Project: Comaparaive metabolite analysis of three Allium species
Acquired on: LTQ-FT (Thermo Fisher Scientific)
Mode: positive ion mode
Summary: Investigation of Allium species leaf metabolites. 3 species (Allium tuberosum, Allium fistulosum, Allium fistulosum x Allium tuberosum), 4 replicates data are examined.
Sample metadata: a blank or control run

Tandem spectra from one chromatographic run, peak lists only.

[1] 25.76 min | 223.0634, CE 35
strong (>30%): 207.048
medium (5-30%): 208.984

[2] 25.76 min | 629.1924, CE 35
strong (>30%): 548.887 372.002 573.340 579.818 574.021 567.735 371.286 543.082 593.486
medium (5-30%): 583.272 611.273 356.147 445.908 618.107 613.988 354.963 616.965 612.342 223.036 498.007 389.824 570.354 224.240 610.221 533.343 208.263 522.034 607.940

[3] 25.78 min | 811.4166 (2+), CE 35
strong (>30%): 736.564 680.106
medium (5-30%): 737.504 788.109 1164.567 666.111 1165.547 723.069 681.096 722.386 1065.427 1221.640 793.150 801.672
weak (<5%): 794.090 728.179 1222.648

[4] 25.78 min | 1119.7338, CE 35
strong (>30%): 1076.062

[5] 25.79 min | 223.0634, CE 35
strong (>30%): 207.040
medium (5-30%): 208.947

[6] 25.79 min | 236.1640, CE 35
strong (>30%): 166.165 86.091 87.099
medium (5-30%): 151.137

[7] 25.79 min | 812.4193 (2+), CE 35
strong (>30%): 737.411 680.782 736.719 789.048
medium (5-30%): 738.057 723.246 1166.586 681.549 667.010 680.014 1165.598 794.133 802.680 666.131 1223.590 1067.530 1164.636 1066.475 724.060 1167.559 728.150
weak (<5%): 728.979 1222.580

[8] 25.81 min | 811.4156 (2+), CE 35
strong (>30%): 737.013 736.325 680.098 788.099
medium (5-30%): 1164.544 681.115 1165.573 722.690 793.249 665.893 789.059 1222.602 1221.537 801.792 1065.519 666.701 794.131 994.513 1066.550 727.723 738.029
weak (<5%): 1166.537 723.564 456.321 308.209

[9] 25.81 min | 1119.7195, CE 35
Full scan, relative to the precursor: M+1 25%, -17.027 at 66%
strong (>30%): 1072.187 472.527 1031.670

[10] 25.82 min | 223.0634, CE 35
strong (>30%): 207.057
medium (5-30%): 208.989

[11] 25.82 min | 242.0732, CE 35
strong (>30%): 224.080 213.998 200.976 223.183 199.038
medium (5-30%): 185.068 204.948 203.127 205.898 175.996 220.974 171.020 216.150 200.086 97.128 156.995 219.179 183.219 156.057 110.948 198.236 137.895 196.062 165.027 204.043 225.162 98.914 173.026

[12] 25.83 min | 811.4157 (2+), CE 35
strong (>30%): 736.596 680.121
medium (5-30%): 788.136 737.477 1164.494 722.632 666.085 1165.581 793.778 1065.418 1221.606 801.859 681.073 728.038
weak (<5%): 994.473 1222.686
